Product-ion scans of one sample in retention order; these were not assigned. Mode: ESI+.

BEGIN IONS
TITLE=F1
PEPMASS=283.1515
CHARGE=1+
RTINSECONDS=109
61.027 5
82.956 6
89.060 14
97.065 6
99.044 6
133.086 8
141.066 6
164.921 10
164.930 12
195.903 6
223.063 8
234.263 6
239.149 6
247.144 7
265.142 6
271.299 5
273.073 7
283.152 100
END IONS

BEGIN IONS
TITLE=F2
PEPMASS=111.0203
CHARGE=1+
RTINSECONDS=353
55.055 3
69.045 2
70.065 2
72.937 5
77.999 14
78.999 2
83.049 2
83.060 2
87.004 100
88.004 75
89.002 28
90.948 3
96.009 7
97.010 32
98.007 14
END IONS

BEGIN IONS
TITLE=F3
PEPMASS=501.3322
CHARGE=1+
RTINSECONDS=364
68.911 41
82.064 53
89.060 100
91.887 50
91.890 53
147.117 53
223.959 57
223.972 49
438.358 57
END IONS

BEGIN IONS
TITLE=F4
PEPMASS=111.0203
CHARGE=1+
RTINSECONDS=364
67.055 2
68.050 2
69.045 4
70.065 5
72.937 4
77.999 13
87.004 90
88.004 100
89.002 44
90.948 4
91.889 2
96.009 8
97.010 44
98.007 22
98.961 2
106.015 2
END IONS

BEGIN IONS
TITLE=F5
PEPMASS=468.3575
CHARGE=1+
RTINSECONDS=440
52.039 4
90.977 5
91.889 4
128.954 6
178.829 3
186.066 12
215.260 3
226.952 3
234.040 3
243.137 3
305.282 12
306.285 4
315.004 3
349.342 3
373.121 3
380.119 3
456.545 4
468.358 100
END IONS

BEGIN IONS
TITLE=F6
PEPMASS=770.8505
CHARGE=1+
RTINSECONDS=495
90.977 72
91.888 2
158.964 69
159.968 2
226.952 100
227.955 4
294.939 2
362.926 8
430.914 2
END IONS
